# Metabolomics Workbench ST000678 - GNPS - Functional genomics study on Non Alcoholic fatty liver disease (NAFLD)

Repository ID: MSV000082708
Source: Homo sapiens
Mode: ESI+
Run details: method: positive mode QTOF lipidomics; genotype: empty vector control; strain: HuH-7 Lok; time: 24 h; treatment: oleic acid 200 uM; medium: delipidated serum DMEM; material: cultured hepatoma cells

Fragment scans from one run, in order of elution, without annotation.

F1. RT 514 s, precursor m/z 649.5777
262.2525:14
263.2577:10
264.2705:6
265.2728:5
339.2923:4
367.3226:7
613.6151:9
631.6218:100

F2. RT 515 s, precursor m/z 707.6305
59.0626:11
278.2795:1
340.2913:1
381.3029:5
382.3055:4
407.3192:4
408.3176:5
409.3311:4
410.3326:6
429.2445:2
435.3475:1
436.3472:1
601.5098:1
601.5481:1
602.5226:12
606.6064:1
630.5454:3
630.6088:1
631.6300:1
644.6307:1
644.6514:2
662.6424:1
672.6010:1
690.5701:2
690.6006:1
705.3555:1
705.4240:1
707.6207:100

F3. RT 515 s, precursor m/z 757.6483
59.0638:9
147.0704:7
207.0332:4
221.0833:11
223.0645:3
281.0437:24
281.0609:4
295.1028:6
326.9703:2
341.0181:19
355.0702:12
415.0155:6
415.0335:4
415.0532:8
429.0845:15
503.0992:18
503.1205:20
524.4626:5
671.5621:7
672.5644:48
672.6144:14
672.6525:6
675.5659:3
697.5751:15
721.5066:3
757.6508:100

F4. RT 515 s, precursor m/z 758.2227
147.0647:2
184.0728:1
207.0320:1
221.0846:3
266.9991:1
281.0508:17
295.1044:1
326.9680:1
341.0201:7
355.0710:5
415.0363:5
429.0889:8
503.1068:13
741.1946:1
758.2256:100

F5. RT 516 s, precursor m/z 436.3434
113.1309:3
149.0218:39
167.0315:4
261.1395:2
279.1540:11
354.3832:5
377.1239:18
391.2824:36
436.3459:100

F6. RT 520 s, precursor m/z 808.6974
184.0745:3
311.2548:4
339.2869:2
491.4113:5
493.4135:2
509.4162:11
519.4397:10
521.4581:16
535.4400:5
537.4470:4
545.4529:5
547.4727:30
549.4876:26
563.4826:3
565.4877:2
575.5031:43
577.5189:7
603.5233:2
625.5215:13
723.5905:6
748.5408:3
748.5849:2
748.6127:6
749.5071:15
755.6423:3
773.6658:30
791.6753:9
808.7030:100

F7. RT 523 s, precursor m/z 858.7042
184.0751:12
231.1747:13
541.4172:6
561.4479:9
571.4799:8
573.4804:6
573.5034:9
575.5013:48
587.4888:5
599.5015:5
601.5433:4
603.5383:5
697.5630:5
717.6716:19
717.6973:5
763.4863:6
798.5753:6
823.6761:100
840.7019:6
841.7274:4

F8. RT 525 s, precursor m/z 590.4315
89.0583:2
165.0843:2
221.1574:2
247.2099:3
291.2265:1
447.2724:8
573.3912:29
573.4158:11
573.5474:7
590.4293:100

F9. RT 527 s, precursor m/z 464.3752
74.0983:59
88.1153:11
391.2776:7
417.3096:8
447.1147:7
447.3406:10
447.3714:4
464.3782:100

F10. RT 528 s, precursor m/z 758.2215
147.0653:2
184.0713:3
207.0332:1
221.0839:2
281.0519:12
295.0988:1
299.0615:1
326.9660:1
341.0197:5
355.0716:5
369.1089:1
415.0388:4
429.0863:8
474.9970:1
503.1091:9
673.5719:1
758.2186:100

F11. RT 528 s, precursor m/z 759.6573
59.0636:9
59.0743:2
73.0519:1
97.0805:2
147.0605:3
184.0728:26
185.0761:2
207.0294:3
221.0843:7
222.0781:3
281.0554:12
282.0514:6
341.0111:1
341.0284:5
342.0274:2
355.0623:2
410.3470:2
415.0327:6
430.0792:4
430.0999:2
503.0910:4
503.1259:2
504.1082:3
504.1336:3
658.6424:8
699.4930:2
699.6703:3
759.6534:100

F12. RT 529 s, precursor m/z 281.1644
122.0313:4
149.0220:66
150.0266:83
151.0281:100
205.0839:5
206.0903:9
207.0908:20
281.1646:27

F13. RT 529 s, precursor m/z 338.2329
59.0630:100
60.0651:15
60.0824:33
84.0801:4
88.1161:4
123.1221:5
149.0198:6
149.0309:6
212.1341:7
254.1581:5
279.1678:5
321.2435:6
321.3037:11
321.3228:13

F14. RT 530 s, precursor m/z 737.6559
59.0632:7
88.1135:16
178.9942:6
431.3016:7
432.2854:8
579.5434:6
632.6184:15
632.6450:14
649.4850:7
649.5261:11
650.6340:7
702.5732:13
702.6010:6
702.6408:11
720.5787:7
735.2469:6
737.6573:100

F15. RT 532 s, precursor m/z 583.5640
285.2444:11
305.1435:9
305.1780:9
313.2736:70
314.2710:7
548.4753:22
565.5594:100
565.5909:12
566.5608:13
583.5615:45

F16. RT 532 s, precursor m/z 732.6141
145.0819:1
184.0726:12
271.2442:1
289.2462:3
327.2894:2
339.2859:3
385.3476:1
409.3324:23
433.3263:2
433.3446:3
463.3799:1
591.5316:1
627.5352:5
627.5638:2
672.6367:2
672.6753:1
674.6385:1
676.4443:1
697.5978:1
697.6285:4
698.6584:2
715.5737:2
715.6003:2
715.6254:1
715.6541:4
732.6183:100

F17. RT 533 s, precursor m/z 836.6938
519.4406:24
521.4558:10
536.4385:7
537.4475:12
545.4582:12
547.4729:76
549.4880:53
563.4689:5
564.4664:6
565.4806:10
573.4896:21
575.5044:45
577.5141:8
591.5037:5
603.5334:5
651.5382:7
783.6840:6
801.6982:100
819.6951:26

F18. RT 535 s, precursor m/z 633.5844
252.2680:10
253.2690:7
264.2672:100
265.2710:80
282.2794:16
283.2807:12
603.6286:11
615.6268:46

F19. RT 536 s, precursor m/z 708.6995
409.3306:100
603.5344:61

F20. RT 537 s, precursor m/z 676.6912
264.2686:19
292.2997:10
640.6398:9
658.6511:100

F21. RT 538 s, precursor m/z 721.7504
339.2887:28
340.2920:22
421.3668:21
422.3727:34
686.6179:100
704.6316:17

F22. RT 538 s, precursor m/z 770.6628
339.2917:5
365.3114:4
367.3088:3
391.3367:3
393.3256:3
419.3546:3
445.3663:5
629.5474:20
705.4696:3
735.6315:54
753.6425:62
770.6720:100

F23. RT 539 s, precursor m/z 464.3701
74.0979:61
332.2835:4
382.3011:3
429.0792:5
431.0799:3
447.1082:7
447.4137:8
464.3731:100

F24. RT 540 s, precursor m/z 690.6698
278.2826:27
296.2934:5
306.3147:5
654.6579:12
672.6584:100

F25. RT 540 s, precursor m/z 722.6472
59.0623:4
177.1639:6
203.1796:5
217.1947:5
245.1902:11
339.2894:7
340.2935:11
341.2931:6
397.2731:10
398.2783:10
405.3505:6
422.3719:13
423.3622:89
686.6168:4
687.6185:100
705.4929:8
705.6277:22

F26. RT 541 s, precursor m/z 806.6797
88.1114:2
339.2898:2
507.4047:8
509.4197:3
533.4274:2
535.4283:7
547.4800:9
575.5038:36
623.5164:2
746.5494:2
747.4849:2
747.5095:1
771.4565:2
771.8109:2
806.6879:100

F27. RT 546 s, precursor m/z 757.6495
59.0621:2
184.0726:3
185.0743:2
281.0378:1
281.0571:2
366.3099:1
367.2534:4
413.2689:1
429.0778:2
457.3335:1
503.1201:1
574.4825:3
603.5401:1
604.5547:1
615.5236:1
672.6262:2
675.6397:6
699.5839:2
757.6495:100

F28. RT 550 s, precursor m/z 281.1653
149.0228:52
150.0260:86
151.0282:100
206.0900:8
207.0910:19
281.1673:26

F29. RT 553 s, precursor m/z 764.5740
102.1274:11
185.0759:1
309.2854:2
343.2617:3
482.4512:1
493.4003:1
521.4659:2
536.4982:1
579.5214:4
579.5428:5
623.5063:2
663.4575:2
679.5936:1
679.6356:4
680.6144:2
681.6058:1
681.6365:2
682.6260:26
702.5732:4
702.6054:10
702.6436:2
704.6198:4
729.6391:2
764.5781:100

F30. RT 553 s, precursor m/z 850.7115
339.2845:10
533.4558:16
535.4659:8
549.4902:62
550.4805:6
551.4637:100
559.4746:8
561.4909:14
563.4533:6
563.5048:38
573.4844:7
575.5027:56
577.5141:84
578.5242:8
579.4940:45
589.5158:37
591.4846:7
591.5208:31
603.5338:58
605.5081:33
605.5415:8
703.5187:5
799.6277:7
815.6684:20
815.7079:40
832.7590:6
833.6910:7
833.7247:18

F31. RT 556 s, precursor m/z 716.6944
59.0623:13
369.3483:1
410.3901:1
575.4985:3
575.5205:1
601.5102:1
601.5321:1
634.5829:1
699.5687:1
699.6117:2
716.6887:100

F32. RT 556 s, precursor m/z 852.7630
535.4727:29
537.4860:4
547.4741:4
549.4849:7
551.4924:4
552.4743:4
553.4705:5
561.4814:8
563.5015:51
565.5131:6
575.4996:12
577.5194:9
591.5288:9
817.7299:15
835.7357:12
852.7543:100

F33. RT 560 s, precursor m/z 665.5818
340.2945:2
341.3081:3
365.3221:4
383.3325:42
496.2712:4
497.2731:5
553.3358:7
609.3998:13
630.5521:9
647.6518:2
665.5897:100

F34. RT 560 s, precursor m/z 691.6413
301.1408:31
409.3873:4
413.2677:100

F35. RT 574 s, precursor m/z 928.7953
339.2889:1
577.4899:2
587.4888:1
589.5208:1
591.5037:3
593.2564:1
601.5162:1
603.5303:5
604.5361:1
605.5128:11
613.5284:1
615.5251:1
617.5079:1
627.5358:4
629.5210:12
631.5231:1
641.5546:2
817.5224:1
863.6129:1
893.7587:4
910.7885:1
911.7810:7
925.8383:1
928.7955:100

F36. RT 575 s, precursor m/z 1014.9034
88.1137:4
135.1145:1
161.1309:1
365.3074:1
365.3203:3
383.3301:17
384.3333:1
603.5391:2
682.5843:2
682.6176:8
683.6227:1
690.5095:1
715.6429:1
871.7410:1
888.6896:1
909.6454:1
910.6675:3
946.7750:1
954.7318:5
961.8480:2
979.7903:2
1014.8989:100

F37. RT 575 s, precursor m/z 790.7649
491.4096:44
493.4251:20
508.5097:4
519.4412:100
521.4518:7
545.4549:6
547.4737:80
549.4860:8
573.4875:13
575.5038:28
601.5220:5
773.6619:10

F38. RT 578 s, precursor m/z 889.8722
88.1124:11
339.2920:3
548.4802:2
549.4902:2
550.4951:6
563.4515:2
575.5089:4
576.5024:7
577.5175:5
578.5244:10
589.4879:7
590.4894:16
591.4973:9
592.4863:2
601.5134:2
602.5234:3
603.5364:17
604.5406:31
619.5309:2
620.4805:4
630.5556:7
784.7408:5
784.7661:3
802.7591:5
854.7284:5
872.7453:18
873.7430:2
889.8663:100

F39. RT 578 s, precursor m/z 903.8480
102.1274:5
603.5323:100
604.5344:74
631.5688:4
821.6537:6
885.7948:18
886.7751:11

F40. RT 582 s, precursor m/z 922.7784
576.5049:7
577.5107:7
603.5323:27
604.5375:90
605.5408:100
606.5408:5
632.5669:7
633.5774:9
887.7983:57
905.8076:28

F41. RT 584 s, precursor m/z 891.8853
88.1128:6
311.2406:4
312.2489:4
339.2888:5
545.4557:45
546.4579:67
550.4881:5
573.4870:9
574.4888:15
575.5068:7
576.5060:13
577.5186:17
578.5225:25
591.4949:52
592.4993:97
602.5179:6
603.5348:45
604.5364:100
606.5473:4
617.5137:6
618.5142:17
619.4677:9
620.4762:24
621.4854:24
622.4912:52
856.7458:14
874.7429:54
891.8794:26

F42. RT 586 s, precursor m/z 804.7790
266.2815:3
284.2941:4
504.5125:5
505.4249:8
507.4403:7
519.4391:4
522.5241:52
533.4551:13
535.4696:4
540.5345:23
547.4714:7
548.5388:2
561.4854:7
566.5526:2
573.4818:3
575.5005:3
786.7686:24
804.7693:100

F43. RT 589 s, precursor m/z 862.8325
88.1124:100
523.4714:5
534.4886:4
549.4858:18
551.4915:4
562.5204:13
563.4644:9
563.5195:36
575.5005:81
577.5163:58
603.5322:65
845.7065:5
845.7786:43

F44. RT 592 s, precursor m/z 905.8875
221.0819:7
281.0507:6
341.0201:11
355.0720:23
429.0883:33
559.4715:9
560.4783:15
592.5316:7
603.5213:8
604.5317:15
605.5370:9
606.5291:13
606.5554:4
636.5023:9
650.5296:5
823.6785:100
847.6805:25
888.7280:4
888.7832:7
905.8962:55

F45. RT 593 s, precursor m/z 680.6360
409.3832:13
495.2645:17
551.3271:17
607.3913:23
663.4531:100
680.6324:56

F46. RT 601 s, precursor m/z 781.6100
197.0813:14
481.4254:9
482.4292:12
493.4342:3
494.4485:3
496.4455:6
507.4367:10
508.4439:21
509.4409:3
509.4649:6
510.4607:18
521.4639:6
522.4559:18
523.4821:3
524.4791:16
535.4746:11
536.4753:20
537.4858:13
538.4908:33
549.4949:3
550.4933:10
552.4973:5
552.5266:3
563.5010:3
564.5038:10
577.5112:3
578.5160:3
781.6115:100

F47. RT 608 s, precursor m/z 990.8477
88.1129:9
601.5169:2
602.5240:1
603.5560:1
659.5955:1
667.6072:1
673.5930:1
673.6299:2
679.5543:1
690.6148:1
823.4708:1
826.6921:6
930.6735:1
930.7263:2
955.8311:1
955.8682:3
972.8743:3
973.6769:11
973.7695:5
973.8550:1
990.8400:100

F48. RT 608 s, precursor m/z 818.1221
519.4448:32
535.4622:13
545.4502:35
547.4763:51
549.4651:5
549.4915:100
549.5172:9
575.5124:10
801.6743:11

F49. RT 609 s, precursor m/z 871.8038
339.2898:12
340.2922:8
546.4567:5
547.4712:22
548.4747:36
549.4855:6
550.4891:9
571.4706:24
572.4745:43
573.4866:36
574.4897:63
575.5009:5
576.5052:7
599.5012:7
600.5056:16
601.5175:56
602.5208:100
603.5340:20
604.5362:42
626.5214:5
627.5331:5
628.5380:12
836.7190:8
854.7307:34
868.9742:4

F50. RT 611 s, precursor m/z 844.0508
233.1941:6
265.2454:4
271.2394:6
311.2560:9
339.2922:15
521.4623:8
543.4512:8
544.5220:5
545.4421:14
545.4756:14
547.4787:8
561.4785:5
571.4581:12
573.4810:30
573.5085:19
575.5016:100
577.5184:24
589.5179:5
599.5079:10
601.5277:6
603.5297:5
604.5309:6
826.7585:7
827.7449:7

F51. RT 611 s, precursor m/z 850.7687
340.2918:1
522.4555:1
523.4622:1
524.4643:1
547.4780:1
548.4762:3
549.4773:9
550.4793:12
551.4913:10
552.4966:6
553.4978:4
575.4995:2
576.5048:4
577.5083:9
578.5128:12
579.5152:7
580.5276:1
602.5251:1
603.5266:2
604.5309:3
605.5379:6
606.5430:5
607.5465:4
815.6591:1
833.7424:3
850.7651:100
